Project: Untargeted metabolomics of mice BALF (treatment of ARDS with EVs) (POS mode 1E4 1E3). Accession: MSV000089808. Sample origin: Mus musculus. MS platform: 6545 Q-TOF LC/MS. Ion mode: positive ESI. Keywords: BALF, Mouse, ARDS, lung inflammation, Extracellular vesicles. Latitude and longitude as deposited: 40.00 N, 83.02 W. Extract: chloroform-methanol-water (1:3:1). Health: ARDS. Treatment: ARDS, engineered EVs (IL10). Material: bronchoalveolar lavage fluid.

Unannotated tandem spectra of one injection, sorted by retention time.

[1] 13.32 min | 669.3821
BEGIN PEAKS
282.2028 = 9
283.2089 = 5
409.1607 = 23
410.1668 = 50
669.3806 = 100
END PEAKS

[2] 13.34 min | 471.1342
BEGIN PEAKS
84.9089 = 6
85.0826 = 6
86.0982 = 9
98.9743 = 16
124.9913 = 35
136.9870 = 5
147.0800 = 6
152.9830 = 14
185.0114 = 55
219.0352 = 18
245.0489 = 25
263.0583 = 20
305.0718 = 14
351.0736 = 25
357.0490 = 5
425.1288 = 100
426.1293 = 11
471.1323 = 66
END PEAKS

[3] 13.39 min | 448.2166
BEGIN PEAKS
105.0725 = 5
106.0753 = 3
108.0818 = 2
197.0796 = 5
213.0614 = 4
293.1132 = 4
311.1311 = 7
403.1685 = 3
413.1778 = 24
413.2284 = 2
414.1697 = 5
415.7792 = 3
415.9452 = 1
431.1855 = 21
431.2591 = 2
432.1692 = 2
438.7169 = 3
448.2174 = 100
END PEAKS

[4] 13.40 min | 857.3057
BEGIN PEAKS
118.9917 = 3
425.1251 = 9
471.1302 = 24
811.3006 = 12
817.5250 = 3
829.0349 = 12
831.2164 = 12
839.7305 = 4
839.9923 = 4
841.3345 = 3
843.6924 = 12
845.4208 = 2
845.6223 = 3
845.9859 = 12
854.5212 = 12
855.0072 = 2
855.4255 = 11
857.3043 = 100
END PEAKS

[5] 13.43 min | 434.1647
BEGIN PEAKS
246.1459 = 3
254.1399 = 8
283.1008 = 2
324.8145 = 1
370.1447 = 3
378.0385 = 2
389.1818 = 4
390.1841 = 3
399.6859 = 2
401.1847 = 1
402.0874 = 2
402.8278 = 5
402.8952 = 4
415.2162 = 5
416.2377 = 11
416.8677 = 4
424.2881 = 5
434.1628 = 100
END PEAKS

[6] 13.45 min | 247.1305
BEGIN PEAKS
56.9633 = 35
57.0688 = 55
84.9579 = 100
91.0568 = 20
111.1135 = 45
140.9145 = 85
152.0986 = 31
157.0548 = 47
170.9270 = 88
180.9878 = 25
182.9100 = 25
183.0686 = 80
185.0145 = 44
189.0248 = 17
201.0825 = 27
211.0281 = 21
214.9081 = 28
229.2348 = 36
END PEAKS

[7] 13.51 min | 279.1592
BEGIN PEAKS
57.0684 = 80
69.0320 = 82
95.0856 = 32
130.9804 = 55
152.9545 = 36
178.8947 = 45
196.8527 = 35
197.0836 = 48
204.8804 = 52
221.1438 = 46
226.9529 = 37
228.0031 = 38
229.0392 = 53
231.9524 = 100
233.0690 = 31
234.8986 = 58
242.9356 = 49
246.9879 = 78
END PEAKS

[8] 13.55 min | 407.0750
BEGIN PEAKS
80.0505 = 72
113.0583 = 39
141.0216 = 40
179.0688 = 42
182.1574 = 49
209.0771 = 48
210.1507 = 100
277.1346 = 87
287.1613 = 40
311.8271 = 99
317.1637 = 48
330.8204 = 78
345.2081 = 39
346.2720 = 52
349.2014 = 47
360.2315 = 39
361.1189 = 42
372.8980 = 95
END PEAKS

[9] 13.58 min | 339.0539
BEGIN PEAKS
106.0735 = 3
127.0468 = 1
133.0981 = 2
147.0658 = 2
168.0195 = 1
223.1050 = 3
239.8879 = 1
276.2029 = 1
279.1969 = 1
293.1758 = 1
306.9426 = 3
307.0157 = 2
307.1083 = 2
320.9182 = 2
321.1689 = 1
321.9843 = 5
322.2392 = 1
339.0556 = 100
END PEAKS

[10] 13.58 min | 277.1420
BEGIN PEAKS
84.9604 = 34
107.0492 = 54
118.9890 = 30
137.0940 = 37
160.9891 = 30
181.8807 = 26
198.9143 = 30
201.0031 = 30
210.9942 = 37
214.9202 = 32
224.9111 = 45
226.9039 = 85
228.9587 = 36
230.9485 = 35
233.1482 = 50
244.9481 = 34
253.0910 = 35
277.1409 = 100
END PEAKS

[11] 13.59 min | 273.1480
BEGIN PEAKS
67.0549 = 5
84.9593 = 7
106.0878 = 8
132.0826 = 10
150.9712 = 6
151.1478 = 7
155.0906 = 4
191.1756 = 7
196.1429 = 6
212.9682 = 7
214.9295 = 18
220.9190 = 9
236.9529 = 8
237.1495 = 10
242.0535 = 12
242.9779 = 5
249.0724 = 4
273.1496 = 100
END PEAKS

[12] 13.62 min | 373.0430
BEGIN PEAKS
297.1401 = 1
314.8904 = 4
324.2546 = 3
328.2500 = 7
340.8755 = 2
340.9320 = 6
341.0267 = 1
341.0779 = 1
341.1282 = 6
341.1819 = 3
341.1993 = 2
342.0929 = 1
354.9031 = 5
355.0447 = 3
355.0996 = 2
356.2436 = 4
363.9338 = 2
373.0438 = 100
END PEAKS

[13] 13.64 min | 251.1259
BEGIN PEAKS
71.0869 = 24
80.9452 = 32
84.9632 = 21
95.0737 = 14
142.9814 = 21
149.1346 = 29
174.0695 = 11
184.9268 = 12
186.9132 = 19
187.0607 = 100
193.0257 = 41
195.0118 = 17
200.9199 = 11
205.0543 = 35
205.0694 = 25
219.0904 = 19
223.0103 = 19
251.1298 = 23
END PEAKS

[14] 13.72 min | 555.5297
BEGIN PEAKS
256.2637 = 17
282.2618 = 94
555.5295 = 100
END PEAKS

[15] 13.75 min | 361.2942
BEGIN PEAKS
248.0139 = 2
263.1252 = 2
274.2774 = 3
297.1338 = 1
315.1177 = 1
329.1097 = 1
331.0703 = 2
342.8645 = 1
343.8759 = 1
344.2366 = 1
361.2929 = 100
END PEAKS

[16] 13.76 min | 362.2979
BEGIN PEAKS
88.0777 = 12
102.0903 = 10
106.0842 = 5
114.0739 = 13
114.0934 = 8
158.0928 = 4
256.2638 = 100
257.2670 = 13
274.2771 = 7
282.2628 = 54
283.2674 = 10
294.9481 = 5
300.2735 = 22
318.2797 = 7
318.2966 = 4
326.2857 = 20
344.2502 = 5
344.2968 = 61
END PEAKS

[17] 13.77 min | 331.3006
BEGIN PEAKS
254.0848 = 2
266.8749 = 1
271.0638 = 1
273.0926 = 3
285.8902 = 6
286.2555 = 2
286.7672 = 1
298.9090 = 3
298.9515 = 3
299.1214 = 7
300.0846 = 1
300.1496 = 4
300.1848 = 1
312.9963 = 1
313.1604 = 2
323.3069 = 1
331.3013 = 100
END PEAKS

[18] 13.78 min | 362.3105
BEGIN PEAKS
57.0702 = 5
70.0633 = 9
88.0766 = 13
114.0697 = 9
146.1172 = 5
256.2645 = 94
257.2685 = 8
275.2740 = 4
282.2599 = 50
294.9273 = 4
300.2890 = 100
318.3038 = 8
326.2859 = 20
344.2996 = 48
END PEAKS

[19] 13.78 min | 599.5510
BEGIN PEAKS
281.2661 = 9
282.2613 = 100
283.2674 = 9
300.2855 = 9
301.2883 = 6
326.2892 = 34
599.5552 = 64
END PEAKS

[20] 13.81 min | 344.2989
BEGIN PEAKS
57.0709 = 8
149.0551 = 7
197.0774 = 4
225.0766 = 5
235.1726 = 5
255.1362 = 5
256.2645 = 87
257.2686 = 4
262.9110 = 4
280.0651 = 8
280.9159 = 5
294.9713 = 4
326.0603 = 4
326.2867 = 38
344.2987 = 100
END PEAKS

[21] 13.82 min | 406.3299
BEGIN PEAKS
57.0708 = 12
83.0507 = 9
88.0735 = 10
105.0634 = 20
113.0742 = 9
175.1091 = 8
185.1343 = 10
190.1259 = 9
212.2382 = 12
256.2647 = 96
282.2596 = 11
283.9103 = 9
300.2666 = 18
300.2899 = 94
318.3035 = 10
344.3005 = 100
345.3004 = 18
388.3168 = 32
END PEAKS

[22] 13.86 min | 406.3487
BEGIN PEAKS
57.0693 = 2
89.0618 = 3
238.1663 = 1
256.2629 = 7
263.1546 = 2
282.2611 = 3
300.2913 = 26
344.3128 = 14
388.3228 = 3
389.3057 = 1
406.3508 = 100
END PEAKS

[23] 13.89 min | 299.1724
BEGIN PEAKS
70.9933 = 67
97.0989 = 32
130.8848 = 46
148.9566 = 100
165.1681 = 36
172.1181 = 26
194.9357 = 27
201.0822 = 62
202.9588 = 19
207.0995 = 63
209.9564 = 31
214.9422 = 40
218.9359 = 27
220.9531 = 28
249.1274 = 36
252.8488 = 22
262.8885 = 34
281.1467 = 24
END PEAKS

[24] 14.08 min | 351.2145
BEGIN PEAKS
90.9762 = 29
107.0844 = 11
139.0001 = 9
149.0579 = 10
204.0255 = 11
205.0737 = 12
215.1472 = 10
231.1714 = 13
261.1459 = 10
291.1961 = 15
293.1754 = 9
315.1954 = 12
318.9484 = 23
326.2780 = 9
333.1603 = 10
333.2046 = 27
333.9733 = 11
351.2133 = 100
END PEAKS

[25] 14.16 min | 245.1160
BEGIN PEAKS
61.0388 = 52
84.9594 = 68
140.9135 = 17
146.9739 = 21
154.1199 = 11
179.0737 = 14
183.0130 = 78
192.1795 = 10
194.9701 = 34
197.0299 = 37
201.0973 = 16
202.9604 = 12
209.1512 = 39
209.1783 = 24
213.1329 = 22
226.9081 = 26
245.1171 = 100
END PEAKS

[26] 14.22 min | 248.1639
BEGIN PEAKS
167.0708 = 7
202.9147 = 1
213.0689 = 4
215.9080 = 6
216.0750 = 3
216.8877 = 2
216.9225 = 4
216.9634 = 7
219.2145 = 2
230.1411 = 3
230.9166 = 2
231.0012 = 2
231.0340 = 9
231.1372 = 7
231.1560 = 5
231.9229 = 7
231.9908 = 3
248.1642 = 100
END PEAKS

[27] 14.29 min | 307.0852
BEGIN PEAKS
74.9331 = 10
97.0641 = 6
111.1182 = 8
149.0576 = 7
159.1163 = 8
160.9898 = 100
169.0818 = 6
187.0452 = 11
199.9834 = 16
200.0355 = 8
205.0198 = 19
206.9906 = 7
215.0620 = 10
243.0702 = 12
251.0210 = 36
256.9010 = 8
256.9598 = 7
261.0746 = 7
END PEAKS

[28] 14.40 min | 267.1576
BEGIN PEAKS
55.0554 = 54
97.0640 = 95
97.0862 = 9
123.0751 = 42
152.0490 = 30
152.0719 = 5
172.9408 = 65
172.9672 = 6
188.9297 = 28
216.9400 = 12
222.9078 = 27
223.0537 = 100
249.1326 = 32
267.1552 = 100
END PEAKS

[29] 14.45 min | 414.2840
BEGIN PEAKS
97.0288 = 2
119.0849 = 35
127.0378 = 4
135.0793 = 2
214.1111 = 2
267.1228 = 3
281.1403 = 6
285.1335 = 2
295.1208 = 4
341.1978 = 19
369.3843 = 4
380.2494 = 2
381.9995 = 2
396.1869 = 2
397.1997 = 2
397.2603 = 39
398.3798 = 3
414.2822 = 100
END PEAKS

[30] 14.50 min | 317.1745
BEGIN PEAKS
124.1195 = 53
139.0604 = 27
165.1300 = 23
170.1075 = 25
174.9926 = 27
175.0661 = 24
210.9792 = 31
220.9458 = 24
220.9725 = 25
224.9779 = 24
253.0405 = 30
256.9886 = 30
258.9152 = 25
266.9160 = 27
281.9664 = 28
285.1442 = 61
299.1637 = 23
317.1700 = 100
END PEAKS

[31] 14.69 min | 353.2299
BEGIN PEAKS
80.9438 = 3
84.0820 = 3
86.0948 = 4
89.0609 = 21
102.0674 = 5
121.0985 = 3
123.0789 = 5
135.1185 = 3
140.1408 = 3
235.1124 = 3
272.9903 = 5
282.0612 = 3
312.1296 = 4
314.8744 = 4
317.1971 = 5
321.2063 = 11
333.9508 = 4
353.2309 = 100
END PEAKS

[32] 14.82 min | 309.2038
BEGIN PEAKS
74.9973 = 2
124.0830 = 7
133.0862 = 6
177.1096 = 6
188.1022 = 3
199.1258 = 5
221.1402 = 10
243.2923 = 2
265.1655 = 12
266.2566 = 2
273.0356 = 3
277.0379 = 2
277.9649 = 8
277.9834 = 4
279.8176 = 7
291.0974 = 3
300.7510 = 2
309.2062 = 100
END PEAKS

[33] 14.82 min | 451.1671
BEGIN PEAKS
166.0888 = 1
224.1664 = 2
249.1438 = 1
254.1375 = 1
368.3943 = 4
387.2383 = 1
395.1012 = 12
395.7086 = 1
396.1025 = 1
415.2788 = 1
416.1370 = 1
418.8415 = 1
434.7780 = 1
435.2709 = 1
438.2574 = 3
451.1649 = 100
END PEAKS

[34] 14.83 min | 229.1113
BEGIN PEAKS
99.0812 = 27
155.1013 = 14
197.0024 = 10
197.0863 = 83
210.9426 = 12
213.0734 = 38
229.1116 = 100
END PEAKS

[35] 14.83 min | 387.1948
BEGIN PEAKS
163.0716 = 1
295.1954 = 4
331.1304 = 4
354.8474 = 1
355.2196 = 4
356.1065 = 2
356.2220 = 1
367.9887 = 3
371.6836 = 2
371.7695 = 3
378.4043 = 2
387.1944 = 100
END PEAKS

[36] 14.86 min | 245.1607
BEGIN PEAKS
89.0619 = 5
96.0875 = 16
135.1203 = 8
179.1414 = 9
180.9563 = 8
181.1049 = 4
192.1812 = 9
199.0909 = 15
209.0990 = 3
210.1919 = 4
211.9287 = 5
213.0510 = 11
213.1349 = 53
213.9859 = 4
214.1377 = 7
229.0848 = 11
229.7352 = 3
245.1609 = 100
END PEAKS

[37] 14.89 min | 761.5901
BEGIN PEAKS
89.0622 = 2
184.0750 = 5
348.7870 = 4
446.7291 = 4
584.8517 = 3
697.2723 = 2
737.9145 = 4
745.8563 = 3
745.9813 = 2
748.6912 = 3
751.2033 = 4
752.7460 = 1
754.8473 = 3
756.5262 = 2
757.5720 = 4
757.7974 = 2
759.9796 = 3
761.5873 = 100
END PEAKS

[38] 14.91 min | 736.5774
BEGIN PEAKS
87.0431 = 2
184.0716 = 4
255.1599 = 1
280.1703 = 2
479.2249 = 4
586.8727 = 5
587.9225 = 2
626.3807 = 1
652.5046 = 3
682.3737 = 1
688.2962 = 4
712.1609 = 3
727.4845 = 1
730.6044 = 1
731.7962 = 5
733.2426 = 4
733.4227 = 3
736.5764 = 100
END PEAKS

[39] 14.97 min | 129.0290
BEGIN PEAKS
57.0322 = 6
85.0105 = 2
97.0032 = 34
97.0669 = 11
100.9330 = 12
109.0244 = 10
129.0304 = 100
END PEAKS

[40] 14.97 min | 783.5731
BEGIN PEAKS
73.0659 = 3
98.9817 = 2
146.9863 = 2
166.8522 = 1
184.0724 = 1
414.2648 = 1
719.0174 = 1
723.1233 = 1
724.4970 = 2
742.5240 = 1
747.2822 = 1
751.2487 = 1
757.9178 = 2
765.8369 = 1
768.2542 = 2
772.4271 = 1
774.3911 = 3
783.5725 = 100
END PEAKS

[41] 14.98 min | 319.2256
BEGIN PEAKS
226.2534 = 1
242.2079 = 4
255.0889 = 3
266.1948 = 2
267.1909 = 2
286.9342 = 1
286.9725 = 3
286.9911 = 3
287.1145 = 1
287.1597 = 4
301.2158 = 3
302.2016 = 2
303.2466 = 2
311.1818 = 1
319.2251 = 100
END PEAKS

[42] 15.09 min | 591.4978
BEGIN PEAKS
90.9730 = 4
117.0921 = 5
142.9476 = 4
167.0659 = 6
169.1977 = 7
181.0424 = 4
241.0820 = 5
261.1127 = 4
283.1671 = 6
293.2089 = 12
313.2721 = 7
375.4037 = 11
476.0559 = 6
525.2844 = 4
559.4626 = 4
570.3061 = 8
581.9079 = 4
591.4984 = 100
END PEAKS

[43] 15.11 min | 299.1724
BEGIN PEAKS
151.0461 = 4
183.0921 = 35
210.0791 = 7
211.0873 = 100
253.1351 = 15
END PEAKS

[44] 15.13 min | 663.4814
BEGIN PEAKS
57.0690 = 5
80.0530 = 4
89.0607 = 9
99.1166 = 4
213.1162 = 7
337.2450 = 3
351.1848 = 3
433.1868 = 3
495.2669 = 12
496.2619 = 3
504.7079 = 4
521.2949 = 5
551.3298 = 14
552.9312 = 4
591.4991 = 3
607.3893 = 10
608.3864 = 3
663.4814 = 100
END PEAKS

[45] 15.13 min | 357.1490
BEGIN PEAKS
74.0946 = 12
85.0659 = 6
227.0132 = 7
249.8915 = 7
254.2107 = 8
267.0020 = 7
269.2092 = 5
276.2387 = 11
278.9075 = 6
293.8839 = 6
299.1411 = 6
307.1567 = 11
325.1702 = 7
325.2105 = 6
338.9831 = 6
339.1759 = 5
340.2516 = 6
357.1497 = 100
END PEAKS

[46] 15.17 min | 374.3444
BEGIN PEAKS
57.0707 = 14
58.0644 = 7
69.0686 = 5
129.0708 = 9
133.0632 = 4
136.0498 = 4
163.0769 = 4
167.1454 = 3
169.0826 = 5
180.1502 = 4
240.2674 = 18
254.2169 = 5
268.0067 = 4
268.1673 = 4
279.2319 = 4
290.2679 = 5
357.2013 = 5
374.3434 = 100
END PEAKS

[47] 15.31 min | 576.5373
BEGIN PEAKS
124.0799 = 69
163.0703 = 57
185.1172 = 74
203.0542 = 82
209.0794 = 57
246.1500 = 64
293.2057 = 49
300.9062 = 47
309.2065 = 93
349.1250 = 69
386.2744 = 100
435.2225 = 59
447.1792 = 50
452.9239 = 76
471.7444 = 49
479.3361 = 61
506.2167 = 73
556.7151 = 53
END PEAKS

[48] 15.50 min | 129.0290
BEGIN PEAKS
79.0145 = 3
85.0174 = 3
97.0054 = 10
100.9313 = 11
101.0607 = 6
109.0210 = 2
111.0405 = 3
129.0299 = 100
END PEAKS

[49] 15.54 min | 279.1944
BEGIN PEAKS
57.0735 = 7
77.0403 = 66
79.0526 = 31
101.0547 = 10
123.1288 = 7
129.0876 = 15
140.9110 = 10
149.0243 = 87
205.1306 = 27
205.1638 = 15
214.9156 = 100
214.9349 = 58
233.0683 = 19
246.9106 = 19
247.8661 = 5
279.1981 = 72
END PEAKS

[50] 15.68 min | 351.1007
BEGIN PEAKS
81.0657 = 25
83.0838 = 100
91.0542 = 29
153.0518 = 57
212.0270 = 5
234.1930 = 6
292.2024 = 65
316.2513 = 15
319.1540 = 58
326.9226 = 22
333.2055 = 16
END PEAKS

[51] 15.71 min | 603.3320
BEGIN PEAKS
133.0868 = 4
146.9855 = 4
291.1931 = 61
291.2292 = 53
335.1270 = 100
335.1740 = 5
336.1258 = 8
337.1342 = 9
342.0309 = 8
357.2722 = 7
408.9174 = 4
469.3677 = 7
471.8999 = 6
543.3115 = 10
585.1382 = 7
END PEAKS

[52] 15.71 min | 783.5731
BEGIN PEAKS
86.0951 = 28
146.9819 = 19
184.0741 = 100
185.0777 = 16
600.5060 = 9
724.5010 = 18
783.5732 = 43
END PEAKS

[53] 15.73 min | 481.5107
BEGIN PEAKS
90.9762 = 2
250.8799 = 1
336.7596 = 1
402.9260 = 2
417.1217 = 1
449.2020 = 2
449.2431 = 1
449.9158 = 2
462.8712 = 3
463.3628 = 2
464.2711 = 2
465.7607 = 1
481.5094 = 100
END PEAKS

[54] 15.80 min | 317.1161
BEGIN PEAKS
74.0978 = 100
84.9584 = 73
107.0876 = 6
113.1001 = 8
125.0580 = 34
150.0389 = 5
176.1170 = 12
187.0189 = 32
194.0454 = 84
204.0301 = 25
205.9819 = 34
219.9404 = 46
225.2191 = 47
271.2021 = 30
285.1449 = 32
END PEAKS

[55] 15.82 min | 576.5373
BEGIN PEAKS
89.0638 = 5
89.0726 = 1
251.1937 = 4
286.9719 = 1
302.1505 = 1
310.2120 = 2
311.2211 = 3
515.1020 = 3
516.0544 = 7
530.3055 = 2
530.8273 = 3
544.2867 = 4
560.8782 = 1
561.3120 = 3
567.6995 = 3
576.5381 = 100
END PEAKS

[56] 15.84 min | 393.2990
BEGIN PEAKS
81.0712 = 8
83.0849 = 6
85.0621 = 11
86.0978 = 14
95.0876 = 8
96.0890 = 6
168.0389 = 8
202.0116 = 6
225.9770 = 6
247.0968 = 9
279.2162 = 8
303.1692 = 11
308.2310 = 5
310.1690 = 5
316.9622 = 6
321.2065 = 7
361.2291 = 10
393.3018 = 100
END PEAKS

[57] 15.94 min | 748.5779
BEGIN PEAKS
79.0536 = 3
81.0702 = 1
86.0976 = 4
184.0718 = 3
365.2591 = 3
385.2698 = 3
388.1884 = 3
470.3619 = 1
476.4680 = 5
607.5144 = 2
707.3760 = 2
720.5200 = 2
738.6251 = 1
740.1973 = 2
740.5530 = 2
742.5278 = 2
748.5827 = 100
END PEAKS

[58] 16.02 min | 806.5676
BEGIN PEAKS
86.0991 = 15
89.0614 = 4
125.0004 = 7
146.9840 = 28
184.0753 = 100
243.2842 = 5
374.0063 = 4
453.4831 = 4
464.8073 = 4
478.3292 = 6
480.3349 = 5
512.9636 = 4
551.5118 = 4
622.4898 = 6
623.4918 = 17
697.4678 = 4
747.4880 = 15
806.5660 = 30
END PEAKS

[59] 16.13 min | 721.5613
BEGIN PEAKS
184.0738 = 100
185.0762 = 16
721.5620 = 8
END PEAKS

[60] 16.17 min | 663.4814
BEGIN PEAKS
57.0702 = 6
67.0556 = 3
186.1851 = 3
318.1500 = 4
391.1449 = 3
419.9879 = 2
478.3215 = 3
495.2670 = 19
497.3818 = 8
505.5208 = 2
523.4697 = 2
551.3314 = 33
552.3289 = 7
602.3799 = 2
607.3913 = 7
608.3911 = 3
617.1885 = 2
663.4829 = 100
END PEAKS

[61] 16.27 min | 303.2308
BEGIN PEAKS
57.0684 = 67
105.0340 = 30
111.1170 = 32
119.0728 = 48
131.0185 = 79
131.0849 = 22
135.0815 = 16
149.0576 = 29
165.1248 = 50
181.0250 = 8
187.9587 = 11
194.1077 = 10
194.9624 = 15
219.1694 = 53
224.9098 = 30
225.1166 = 100
271.1601 = 45
301.1981 = 33
END PEAKS

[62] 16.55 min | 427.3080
BEGIN PEAKS
175.0114 = 1
236.8315 = 1
283.2792 = 2
315.1838 = 2
329.1830 = 2
339.3475 = 10
351.3042 = 1
395.3300 = 2
395.4110 = 5
396.0106 = 1
396.4074 = 2
407.3652 = 1
413.4207 = 1
417.7886 = 2
427.3072 = 100
END PEAKS

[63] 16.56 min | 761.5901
BEGIN PEAKS
184.0746 = 100
185.0775 = 28
761.5884 = 12
END PEAKS

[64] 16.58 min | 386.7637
BEGIN PEAKS
57.0717 = 6
85.1012 = 5
86.0966 = 31
163.0158 = 10
166.0609 = 6
293.1790 = 6
295.1951 = 100
296.1972 = 7
325.3352 = 4
END PEAKS

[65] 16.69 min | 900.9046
BEGIN PEAKS
368.1201 = 10
447.4315 = 79
448.4333 = 93
475.4619 = 100
476.4639 = 92
477.4686 = 11
503.4857 = 5
832.5925 = 4
END PEAKS

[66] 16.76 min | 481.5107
BEGIN PEAKS
57.0682 = 7
90.9761 = 3
95.0512 = 3
108.9839 = 1
109.0993 = 2
186.2227 = 13
214.2564 = 3
242.2831 = 3
244.9288 = 2
270.3135 = 8
283.1758 = 1
357.1410 = 1
365.2510 = 1
401.2787 = 3
403.1616 = 1
413.8535 = 4
436.2574 = 2
481.5106 = 100
END PEAKS

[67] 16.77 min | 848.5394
BEGIN PEAKS
86.0948 = 11
87.0461 = 7
110.0722 = 5
130.1583 = 6
133.0883 = 9
146.9825 = 12
175.0927 = 6
210.1153 = 5
425.4493 = 35
453.3273 = 5
478.3295 = 7
502.3320 = 5
577.5211 = 5
597.4847 = 13
721.4785 = 22
756.5539 = 5
780.5523 = 100
781.5613 = 17
END PEAKS

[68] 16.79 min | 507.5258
BEGIN PEAKS
57.0714 = 4
69.0664 = 4
71.0864 = 6
101.0588 = 5
116.1064 = 4
195.0039 = 4
214.2534 = 11
239.1319 = 5
251.2716 = 3
267.2860 = 3
268.3002 = 33
269.3014 = 6
294.2352 = 3
295.1954 = 5
296.2375 = 3
336.2667 = 3
478.3284 = 9
507.5269 = 100
END PEAKS

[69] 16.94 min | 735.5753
BEGIN PEAKS
184.0739 = 100
185.0779 = 15
735.5728 = 11
END PEAKS

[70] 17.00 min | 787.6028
BEGIN PEAKS
184.0704 = 1
382.7348 = 1
407.8630 = 1
450.4618 = 3
478.3316 = 1
652.4426 = 2
739.0510 = 3
755.3036 = 2
783.5756 = 3
787.6038 = 100
END PEAKS

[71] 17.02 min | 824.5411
BEGIN PEAKS
105.1090 = 3
184.0734 = 2
478.3367 = 1
504.3486 = 3
506.3499 = 2
640.3224 = 1
697.4761 = 2
697.9651 = 1
711.2850 = 1
756.5533 = 8
757.5486 = 1
785.9092 = 1
793.0494 = 1
807.6255 = 1
824.5397 = 100
END PEAKS

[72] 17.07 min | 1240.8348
BEGIN PEAKS
756.5517 = 17
1240.8340 = 100
END PEAKS

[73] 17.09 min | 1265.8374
BEGIN PEAKS
780.5526 = 11
781.5523 = 9
782.5673 = 4
925.8271 = 1
1242.3076 = 1
1265.8379 = 100
END PEAKS

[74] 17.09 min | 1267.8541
BEGIN PEAKS
86.0973 = 12
146.9804 = 4
599.5023 = 7
600.5075 = 6
723.4947 = 9
724.4971 = 17
782.5685 = 65
783.5707 = 100
784.5746 = 11
END PEAKS
